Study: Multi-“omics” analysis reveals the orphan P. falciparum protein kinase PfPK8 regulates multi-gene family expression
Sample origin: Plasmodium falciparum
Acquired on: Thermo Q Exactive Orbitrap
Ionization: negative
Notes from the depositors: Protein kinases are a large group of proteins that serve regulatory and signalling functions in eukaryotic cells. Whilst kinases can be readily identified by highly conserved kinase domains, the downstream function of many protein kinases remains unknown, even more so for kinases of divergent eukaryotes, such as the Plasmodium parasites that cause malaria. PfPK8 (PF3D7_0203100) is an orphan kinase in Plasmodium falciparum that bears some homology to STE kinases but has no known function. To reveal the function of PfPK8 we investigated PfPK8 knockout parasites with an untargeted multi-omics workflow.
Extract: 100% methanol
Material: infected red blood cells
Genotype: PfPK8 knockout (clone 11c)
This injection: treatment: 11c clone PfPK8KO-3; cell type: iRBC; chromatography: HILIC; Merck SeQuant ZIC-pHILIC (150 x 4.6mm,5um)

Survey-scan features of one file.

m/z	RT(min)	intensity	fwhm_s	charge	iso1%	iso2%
832.575	4.02	1.8e5	9	-	-	-
300.027	4.02	1.5e5	26	-	-	-
223.052	4.02	1.4e5	7	-	-	-
105.038	4.02	1.2e5	11	-	-	-
710.476	4.02	1.2e5	3	-	-	-
226.025	4.02	6.6e4	24	-	-	-
343.249	4.02	5.1e4	8	-	-	-
313.202	4.03	4.0e5	12	-	-	-
611.489	4.03	2.2e5	17	-	-	-
167.020	4.03	2.2e5	18	-	-	-
491.090	4.03	1.4e5	15	-	-	-
447.061	4.03	1.4e5	7	-	-	-
1014.781	4.03	1.1e5	3	-	-	-
369.228	4.03	1.0e5	9	-	-	-
239.070	4.03	7.4e4	12	-	-	-
355.212	4.03	6.7e4	7	-	-	-
613.503	4.03	4.9e4	26	-	-	-
213.186	4.05	4.4e5	11	-	-	-
94.980	4.05	1.8e5	21	-	-	-
170.131	4.05	1.4e5	11	-	-	-
236.105	4.05	5.2e4	8	-	-	-
869.574	4.06	3.5e5	22	-	-	-
399.250	4.06	2.5e5	51	-	-	-
635.490	4.06	2.4e5	20	-	-	-
297.207	4.06	2.1e5	9	-	-	-
97.066	4.06	4.8e4	9	-	-	-
661.506	4.08	4.0e5	28	-	-	-
767.541	4.08	3.7e5	49	1	76	-
805.581	4.08	1.8e5	35	-	-	-
830.558	4.08	1.3e5	5	-	-	-
867.561	4.08	1.2e5	12	-	-	-
374.044	4.08	1.2e5	11	-	-	-
566.552	4.08	9.6e4	13	-	-	-
329.232	4.08	8.8e4	12	-	-	-
285.244	4.08	5.4e4	11	-	-	-
286.174	4.08	5.4e4	10	-	-	-
87.009	4.08	4.9e4	7	-	-	-
101.024	4.08	4.6e4	42	-	-	-
765.525	4.09	4.3e5	37	-	-	-
166.040	4.09	4.3e5	35	-	-	-
